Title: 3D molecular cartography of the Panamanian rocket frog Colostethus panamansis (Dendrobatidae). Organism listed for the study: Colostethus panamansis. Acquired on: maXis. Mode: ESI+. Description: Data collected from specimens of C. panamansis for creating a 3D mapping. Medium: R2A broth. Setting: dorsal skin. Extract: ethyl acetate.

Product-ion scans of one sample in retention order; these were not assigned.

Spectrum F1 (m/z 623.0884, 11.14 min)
above 20% of base peak: m/z 394.029, 476.067, 478.061, 540.089, 558.099
5-20%: m/z 269.976, 274.974, 287.990, 289.987, 290.972, 332.003, 352.013, 352.996, 354.010, 414.040, 416.035, 456.055, 541.088

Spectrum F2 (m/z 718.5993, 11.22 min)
above 20% of base peak: m/z 575.589, 576.588, 577.604, 578.608
5-20%: m/z 237.258, 265.290, 339.336, 579.620
below 5%: m/z 95.098, 109.116, 111.133, 135.135, 149.154, 240.276, 280.300, 308.341, 311.304, 313.318

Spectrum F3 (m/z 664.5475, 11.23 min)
above 20% of base peak: m/z 523.550, 524.553
5-20%: m/z 136.080, 211.238, 254.284, 285.275, 525.546, 622.128
below 5%: m/z 113.149, 137.080, 193.228, 212.232, 227.157, 239.123, 239.273, 353.276, 383.285

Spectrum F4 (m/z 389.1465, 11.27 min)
above 20% of base peak: m/z 223.096, 225.076, 226.075, 299.108
5-20%: m/z 149.068, 167.080, 169.070, 207.066, 212.185, 224.097, 227.066, 228.058, 248.161, 281.088, 283.079, 285.048, 302.098
below 5%: m/z 387.260

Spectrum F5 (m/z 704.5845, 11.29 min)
above 20% of base peak: m/z 563.587, 564.592, 565.598
5-20%: m/z 95.101, 237.255, 294.324, 325.325, 561.568
below 5%: m/z 97.117, 99.136, 127.093, 135.136, 239.268, 287.218, 293.257, 313.309, 562.591, 566.587

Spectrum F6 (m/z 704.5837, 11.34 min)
above 20% of base peak: m/z 563.590, 564.594, 565.588
5-20%: m/z 124.036, 137.154, 139.168, 174.038, 239.274, 294.320, 561.572, 566.585
below 5%: m/z 95.099, 123.136, 169.126, 272.207, 313.320, 377.181, 549.559

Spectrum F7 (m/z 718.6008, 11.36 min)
above 20% of base peak: m/z 575.589, 576.596, 577.608, 578.608
5-20%: m/z 95.100, 109.119, 121.117, 135.137, 265.295, 308.340, 339.341, 579.612
below 5%: m/z 123.138, 149.158, 237.257, 309.352, 311.302

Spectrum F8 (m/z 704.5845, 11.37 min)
above 20% of base peak: m/z 563.586, 564.589
5-20%: m/z 135.136, 239.272, 294.323, 294.358, 325.327, 561.572, 565.590
below 5%: m/z 151.166, 171.129, 280.303, 307.191, 309.197, 313.313, 356.127, 412.215, 562.587

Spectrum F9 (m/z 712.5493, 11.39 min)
above 20% of base peak: m/z 164.033, 549.570, 571.567, 575.592, 669.550
5-20%: m/z 109.111, 120.983, 121.121, 137.149, 237.253, 265.285, 337.217, 383.238, 415.280, 550.576, 572.557, 573.569, 670.544

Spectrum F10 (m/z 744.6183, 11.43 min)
above 20% of base peak: m/z 308.339, 603.631, 604.630
5-20%: m/z 95.100, 123.152, 135.138, 159.083, 164.042, 173.121, 209.113, 243.112, 265.299, 279.167, 287.162, 339.338, 357.287, 443.267, 698.566

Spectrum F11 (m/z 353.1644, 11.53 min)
above 20% of base peak: m/z 175.114
5-20%: m/z 147.113, 159.114, 173.091, 173.128, 176.113, 185.136, 190.134, 263.174, 291.183, 307.187, 307.212, 309.188, 311.195
below 5%: m/z 160.123, 186.141, 189.126, 245.164

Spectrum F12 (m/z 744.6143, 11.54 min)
above 20% of base peak: m/z 603.622, 604.626
5-20%: m/z 109.116, 136.088, 227.112, 237.146, 247.290, 265.290, 308.334, 337.287, 431.269, 558.114, 563.462, 578.602, 580.611, 600.600, 601.582, 605.629

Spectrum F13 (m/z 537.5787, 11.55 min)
above 20% of base peak: m/z 282.323
5-20%: m/z 213.154, 225.112, 256.314, 281.338, 283.322, 284.338, 299.354, 311.337, 461.347
below 5%: m/z 114.152, 163.097, 166.119, 284.073, 287.126, 296.252, 486.393, 491.407

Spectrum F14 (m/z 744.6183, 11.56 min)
above 20% of base peak: m/z 603.625, 604.628
5-20%: m/z 111.129, 123.133, 149.154, 205.186, 219.245, 265.293, 339.342, 340.341, 433.244, 475.351, 597.361, 599.583, 601.583, 602.586, 741.205, 741.378

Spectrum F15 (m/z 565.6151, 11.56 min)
above 20% of base peak: m/z 282.320, 283.325, 309.372, 310.355, 311.360
5-20%: m/z 109.118, 166.119, 173.164, 215.180, 221.123, 269.179, 279.165, 281.338, 284.334, 299.351, 322.357, 327.372, 327.393

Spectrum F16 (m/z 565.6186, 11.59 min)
above 20% of base peak: m/z 281.342, 282.320, 310.357, 311.360
5-20%: m/z 200.102, 253.152, 277.130, 283.316, 283.339, 284.165, 293.221, 299.359, 309.375, 327.389, 361.165, 377.157, 562.526, 563.384

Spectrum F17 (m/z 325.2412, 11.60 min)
above 20% of base peak: m/z 96.064, 99.029, 130.097, 160.114, 166.040, 170.116, 194.162, 195.063, 208.159, 226.101, 238.149, 253.147, 256.743, 278.127, 280.179, 310.362, 323.153, 323.381

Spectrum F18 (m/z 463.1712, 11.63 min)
above 20% of base peak: m/z 223.095, 225.077, 226.079, 227.055, 281.095, 285.052, 299.106
5-20%: m/z 167.080, 168.078, 207.064, 211.061, 224.095, 283.079, 286.055, 300.108, 301.104, 355.127, 418.258

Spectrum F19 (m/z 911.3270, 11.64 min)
above 20% of base peak: m/z 554.093
5-20%: m/z 132.083, 147.124, 177.114, 228.274, 317.290, 361.739, 371.214, 444.322, 461.402, 555.090, 563.516, 575.275, 593.586, 625.291, 777.580, 909.536, 909.730

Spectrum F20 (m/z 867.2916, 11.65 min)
above 20% of base peak: m/z 554.089
5-20%: m/z 555.093, 565.564, 587.641, 850.313
below 5%: m/z 135.136, 352.187, 396.239, 533.308, 552.270, 554.017, 554.197, 554.258, 556.110, 556.296, 622.302, 642.162, 848.428

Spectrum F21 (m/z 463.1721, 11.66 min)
above 20% of base peak: m/z 167.077, 223.096, 225.076, 226.082, 227.058, 281.092, 285.055, 299.108, 300.102
5-20%: m/z 168.078, 208.066, 211.057, 224.092, 282.102, 283.070, 301.101, 355.132, 420.261

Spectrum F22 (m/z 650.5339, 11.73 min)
above 20% of base peak: m/z 509.534, 510.530
5-20%: m/z 95.101, 111.135, 168.130, 174.999, 195.097, 211.237, 225.259, 254.282, 353.268, 365.261, 552.411, 647.397, 647.483, 647.570, 648.457, 648.631

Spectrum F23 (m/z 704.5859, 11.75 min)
above 20% of base peak: m/z 561.567, 563.589, 564.589
5-20%: m/z 97.115, 109.118, 123.132, 135.133, 223.094, 239.274, 294.328, 313.320, 355.124, 359.082, 562.571, 565.586
below 5%: m/z 163.171, 369.307, 441.241

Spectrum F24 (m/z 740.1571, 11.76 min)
above 20% of base peak: m/z 120.982, 138.105, 139.004, 164.037, 165.037, 237.138, 242.171, 291.277, 357.276, 575.588, 576.582, 577.601, 597.571, 599.585, 601.619, 603.630, 697.587, 738.564

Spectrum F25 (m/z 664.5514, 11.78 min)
above 20% of base peak: m/z 523.551, 524.553
5-20%: m/z 136.084, 211.233, 254.287, 282.328, 313.321
below 5%: m/z 137.165, 151.166, 167.137, 239.272, 314.223, 453.330, 523.356, 525.544, 622.121, 624.354, 662.420

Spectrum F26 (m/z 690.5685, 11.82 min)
above 20% of base peak: m/z 549.569, 550.576
5-20%: m/z 237.256, 551.581
below 5%: m/z 121.119, 123.136, 239.272, 280.304

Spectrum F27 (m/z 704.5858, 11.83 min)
above 20% of base peak: m/z 359.080, 561.573, 562.578, 563.593, 564.590
5-20%: m/z 95.100, 109.115, 121.121, 225.081, 225.098, 239.271, 294.325, 299.108, 355.123, 356.118, 360.081, 565.571, 565.592

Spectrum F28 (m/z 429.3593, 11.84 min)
above 20% of base peak: m/z 109.116, 163.102, 163.142, 166.077, 182.159, 193.164, 221.059, 221.194, 229.086, 296.121, 302.336, 309.181, 309.353, 382.294, 387.263, 427.304, 427.336, 427.370

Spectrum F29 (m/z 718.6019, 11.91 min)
above 20% of base peak: m/z 575.592, 576.593, 577.607, 578.612
5-20%: m/z 95.101, 265.292, 308.348, 339.343, 579.606
below 5%: m/z 97.118, 121.120, 135.135, 177.192, 237.260, 239.277, 311.302, 313.326, 314.319

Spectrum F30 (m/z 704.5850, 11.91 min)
above 20% of base peak: m/z 223.097, 285.052, 299.107, 355.122, 356.126, 359.087, 561.576, 563.588, 564.593
5-20%: m/z 225.078, 239.271, 286.048, 294.322, 300.102, 357.119, 429.150, 562.579, 565.575

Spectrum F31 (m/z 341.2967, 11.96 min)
above 20% of base peak: m/z 130.949, 157.124, 170.220, 193.099, 196.129, 207.240, 209.120, 209.141, 228.133, 259.083, 275.284, 282.262, 296.221, 314.182, 321.141, 325.350, 339.356, 339.388

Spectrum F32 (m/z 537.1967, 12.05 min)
above 20% of base peak: m/z 282.321, 299.112
5-20%: m/z 125.082, 180.127, 223.096, 225.074, 255.113, 281.097, 281.340, 283.325, 285.056, 299.346, 355.121, 356.120, 357.126, 358.117, 461.356, 494.242

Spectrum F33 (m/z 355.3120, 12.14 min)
above 20% of base peak: m/z 95.062, 121.115, 123.098, 135.143, 151.130, 177.106, 179.127, 195.077, 207.100, 215.221, 223.135, 229.163, 243.076, 250.201, 252.178, 287.280, 293.225, 312.221

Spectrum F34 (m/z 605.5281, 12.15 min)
above 20% of base peak: m/z 100.090, 115.090, 139.089, 190.036, 271.154, 285.201, 310.367, 328.202, 363.192, 365.324, 393.357, 400.333, 433.390, 448.430, 461.429, 462.430, 603.501, 603.585

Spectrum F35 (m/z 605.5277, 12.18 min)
above 20% of base peak: m/z 236.990, 365.320, 393.357, 461.432, 462.432, 603.494, 603.626
5-20%: m/z 121.123, 123.061, 200.971, 263.029, 303.134, 323.104, 381.249, 394.362, 433.401, 447.415, 463.432

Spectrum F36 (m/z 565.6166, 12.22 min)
above 20% of base peak: m/z 282.321, 283.324, 310.357, 311.358
5-20%: m/z 284.326, 299.354, 309.370, 327.383, 328.379
below 5%: m/z 109.113, 123.091, 131.025, 213.113, 223.144, 319.268, 337.156, 449.313, 511.311

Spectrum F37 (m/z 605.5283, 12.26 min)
above 20% of base peak: m/z 365.319, 393.352, 461.429
5-20%: m/z 97.076, 101.089, 122.127, 193.153, 253.182, 366.320, 371.218, 393.311, 433.390, 461.290, 462.428, 543.403, 545.364, 603.521, 603.626

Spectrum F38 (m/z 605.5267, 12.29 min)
above 20% of base peak: m/z 365.322, 393.358, 461.430, 462.431, 603.523
5-20%: m/z 152.070, 192.169, 213.068, 289.105, 315.201, 325.128, 332.137, 366.332, 379.340, 383.156, 394.354, 433.394, 603.451

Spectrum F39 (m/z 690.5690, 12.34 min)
above 20% of base peak: m/z 549.575, 550.572
5-20%: m/z 237.259, 239.273, 280.304, 282.320, 311.303, 551.580
below 5%: m/z 98.083, 124.141, 313.321, 592.496

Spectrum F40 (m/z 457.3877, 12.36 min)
above 20% of base peak: m/z 99.095, 120.017, 121.127, 133.003, 137.152, 149.092, 151.100, 175.101, 181.122, 270.171, 275.315, 289.302, 339.139, 359.214, 367.216, 396.310, 455.356, 455.399

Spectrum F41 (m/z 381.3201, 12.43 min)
above 20% of base peak: m/z 234.150, 291.215, 336.279
5-20%: m/z 95.101, 112.091, 126.107, 151.099, 178.150, 180.127, 233.108, 236.157, 263.220, 264.220, 282.089, 297.183, 306.267, 334.262, 337.278

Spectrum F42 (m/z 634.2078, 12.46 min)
above 20% of base peak: m/z 223.095, 225.088, 226.080, 285.057, 287.044, 300.109, 301.108, 355.120, 356.129, 357.120, 358.126, 359.121
5-20%: m/z 224.095, 229.077, 286.048, 359.081, 360.118, 361.079

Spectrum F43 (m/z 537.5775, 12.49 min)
above 20% of base peak: m/z 282.319, 283.321
5-20%: m/z 123.139, 281.338, 299.346, 300.348
below 5%: m/z 121.116, 133.108, 141.076, 176.084, 283.065, 283.161, 299.248, 310.367, 328.229, 461.353, 485.386, 487.407

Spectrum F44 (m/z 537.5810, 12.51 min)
above 20% of base peak: m/z 281.337, 282.321, 299.348
5-20%: m/z 283.327, 300.358, 461.351
below 5%: m/z 123.131, 227.000, 244.159, 322.173, 393.244, 462.348, 519.227

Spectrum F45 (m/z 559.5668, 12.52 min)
above 20% of base peak: m/z 107.104, 109.120, 113.109, 167.109, 174.105, 195.129, 210.085, 217.136, 263.182, 291.147, 293.109, 302.102, 325.180, 340.298, 379.285, 410.288, 472.436, 557.589

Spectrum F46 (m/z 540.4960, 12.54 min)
above 20% of base peak: m/z 282.320, 283.325, 299.350
5-20%: m/z 95.101, 107.102, 123.097, 196.094, 241.072, 246.192, 281.337, 283.071, 284.068, 284.324, 285.335, 293.278, 317.289, 382.252, 427.326

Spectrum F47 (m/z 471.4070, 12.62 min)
above 20% of base peak: m/z 97.117, 102.032, 109.115, 110.126, 119.104, 136.139, 138.926, 153.093, 164.954, 198.134, 231.217, 303.117, 427.376, 436.432, 440.394, 452.419, 469.280, 469.441

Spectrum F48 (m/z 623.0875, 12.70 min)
above 20% of base peak: m/z 394.032, 456.056, 476.066, 478.064, 540.086, 558.101
5-20%: m/z 267.980, 269.975, 291.981, 331.999, 333.992, 352.007, 354.012, 414.040, 416.033, 458.054, 479.062, 541.095

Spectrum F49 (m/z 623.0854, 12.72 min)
above 20% of base peak: m/z 394.030, 456.055, 478.061, 540.086, 558.101
5-20%: m/z 269.975, 287.991, 289.987, 290.975, 330.002, 332.000, 352.009, 396.024, 414.038, 416.035, 458.045, 476.066, 541.089

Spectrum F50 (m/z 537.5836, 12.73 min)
above 20% of base peak: m/z 282.321
5-20%: m/z 281.339, 283.328, 299.351, 300.357
below 5%: m/z 461.335

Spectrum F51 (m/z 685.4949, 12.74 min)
above 20% of base peak: m/z 119.022, 169.080, 201.062, 251.122, 251.160, 340.129, 353.261, 359.084, 466.232, 496.351, 524.444, 552.407, 553.418, 554.406, 622.541, 627.466, 681.376, 683.567

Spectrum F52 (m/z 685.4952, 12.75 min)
above 20% of base peak: m/z 120.988, 155.053, 167.074, 171.143, 174.020, 223.097, 263.166, 283.153, 429.319, 496.338, 503.383, 545.533, 551.404, 552.404, 553.445, 559.602, 608.484, 609.508

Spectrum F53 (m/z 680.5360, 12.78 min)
above 20% of base peak: m/z 439.273, 495.338, 496.343, 551.407, 552.412, 607.481, 608.475, 663.552, 664.555
5-20%: m/z 109.117, 153.093, 383.193, 553.427, 609.491, 665.552, 678.514
below 5%: m/z 167.119, 497.344

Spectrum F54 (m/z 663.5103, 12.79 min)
above 20% of base peak: m/z 439.263, 495.340, 496.344, 551.415, 607.476
5-20%: m/z 109.115, 117.106, 169.116, 204.169, 277.208, 383.195, 430.345, 440.279, 497.342, 523.547, 524.559, 552.409, 608.490

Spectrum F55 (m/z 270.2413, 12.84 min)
above 20% of base peak: m/z 140.128, 168.126, 207.180, 225.193
5-20%: m/z 122.111, 125.043, 126.110, 167.140, 169.110, 170.140, 179.141, 187.139, 208.178, 224.162, 226.181, 227.184, 230.168, 255.205

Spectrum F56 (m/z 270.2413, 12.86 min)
above 20% of base peak: m/z 168.129, 207.177, 225.192, 226.187
5-20%: m/z 98.073, 107.083, 112.095, 123.096, 125.078, 140.125, 142.104, 167.141, 169.115, 179.177, 193.127, 196.161, 213.106, 215.187

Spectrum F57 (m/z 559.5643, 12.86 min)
above 20% of base peak: m/z 137.067, 138.078, 177.098, 181.158, 216.173, 250.257, 284.228, 285.228, 295.203, 305.020, 309.158, 319.145, 328.127, 332.127, 355.264, 379.260, 517.326, 541.414

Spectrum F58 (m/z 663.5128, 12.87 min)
above 20% of base peak: m/z 440.266, 495.340, 551.408, 607.479
5-20%: m/z 154.125, 173.100, 227.136, 269.170, 340.121, 366.234, 368.313, 383.193, 393.281, 439.267, 496.346, 523.558, 524.565, 608.490

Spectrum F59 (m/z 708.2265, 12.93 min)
above 20% of base peak: m/z 223.096, 224.098, 225.092, 287.049, 299.108, 302.103, 355.123, 356.122, 357.122, 358.120, 359.123, 360.078, 361.078, 373.150, 375.148, 431.164, 551.406, 663.542

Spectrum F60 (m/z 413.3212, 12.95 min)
above 20% of base peak: m/z 105.084, 124.059, 131.085, 147.023, 181.205, 189.042, 199.019, 231.113, 233.143, 255.125, 266.173, 276.117, 279.207, 283.266, 284.152, 291.209, 301.186, 315.241

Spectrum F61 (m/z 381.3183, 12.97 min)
above 20% of base peak: m/z 234.150, 291.215, 336.276
5-20%: m/z 126.109, 170.125, 178.108, 180.126, 187.025, 206.156, 225.191, 235.188, 236.163, 263.216, 279.220, 292.209, 322.249, 323.204, 337.283

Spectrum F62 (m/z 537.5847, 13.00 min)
above 20% of base peak: m/z 282.319
5-20%: m/z 281.333, 283.330, 299.349, 300.353
below 5%: m/z 174.056, 308.192, 358.210, 365.244, 473.505, 535.465

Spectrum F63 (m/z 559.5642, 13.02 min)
above 20% of base peak: m/z 95.099, 132.087, 134.079, 167.107, 173.119, 195.133, 210.118, 217.069, 270.049, 322.033, 327.120, 377.404, 391.204, 436.199, 516.402, 517.357, 557.094, 557.463

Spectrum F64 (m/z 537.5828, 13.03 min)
above 20% of base peak: m/z 282.320, 283.324
5-20%: m/z 281.335, 299.350
below 5%: m/z 103.049, 243.143, 249.145, 299.103, 300.353, 461.343, 485.399, 534.456

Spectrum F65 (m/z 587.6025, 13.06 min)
above 20% of base peak: m/z 129.117, 163.099, 165.022, 198.215, 211.121, 217.232, 226.205, 234.161, 253.150, 263.133, 324.201, 329.287, 357.120, 384.219, 393.274, 455.280, 585.526, 585.588

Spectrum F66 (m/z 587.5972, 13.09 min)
above 20% of base peak: m/z 155.138, 161.035, 170.122, 207.091, 215.155, 215.184, 239.049, 283.102, 283.192, 308.354, 327.131, 331.130, 333.178, 343.054, 368.145, 531.528, 543.423, 585.473

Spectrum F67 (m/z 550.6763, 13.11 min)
above 20% of base peak: m/z 125.085, 197.149, 224.166, 225.072, 229.086, 247.310, 251.173, 261.184, 282.199, 287.101, 301.189, 325.198, 373.275, 416.397, 452.292, 463.351, 469.326, 548.535

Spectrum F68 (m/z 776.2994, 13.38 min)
above 20% of base peak: m/z 223.094, 285.053, 299.106, 355.121, 356.123, 359.081, 371.156, 373.143, 429.151
5-20%: m/z 167.078, 225.073, 297.123, 300.104, 357.116, 360.079, 361.079, 372.159, 430.147

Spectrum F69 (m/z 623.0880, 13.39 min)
above 20% of base peak: m/z 332.005, 476.066, 478.062, 540.089, 558.100
5-20%: m/z 205.004, 289.991, 352.006, 374.014, 394.032, 414.028, 415.033, 416.037, 456.057, 458.056, 541.091, 559.085, 621.507

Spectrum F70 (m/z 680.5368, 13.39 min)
above 20% of base peak: m/z 495.338, 496.343, 551.409, 552.414, 607.477, 608.480, 663.543
5-20%: m/z 439.271, 553.416, 609.494, 664.545, 665.560
below 5%: m/z 123.098, 176.075, 355.179, 497.341, 588.349, 678.479

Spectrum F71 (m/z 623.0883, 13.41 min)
above 20% of base peak: m/z 394.030, 478.060, 540.087, 558.101
5-20%: m/z 209.005, 287.991, 289.987, 290.990, 292.979, 332.001, 392.031, 414.038, 456.056, 476.062, 479.055, 541.081, 559.102, 621.532

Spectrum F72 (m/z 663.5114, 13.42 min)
above 20% of base peak: m/z 439.262, 495.339, 496.343, 551.410, 607.485
5-20%: m/z 197.140, 240.279, 286.227, 300.031, 337.129, 382.346, 401.067, 409.293, 552.407, 553.419, 608.478, 609.493, 661.636

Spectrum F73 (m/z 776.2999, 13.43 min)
above 20% of base peak: m/z 223.096, 285.052, 299.105, 355.122, 356.120, 357.119, 359.081, 371.156
5-20%: m/z 167.079, 225.075, 281.090, 297.127, 300.106, 360.083, 372.156, 373.146, 429.154, 430.151

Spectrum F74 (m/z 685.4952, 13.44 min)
above 20% of base peak: m/z 121.080, 156.137, 215.194, 237.144, 249.143, 251.174, 253.133, 383.204, 440.278, 496.348, 497.345, 552.410, 553.402, 608.488, 609.487, 665.561, 682.378, 683.470
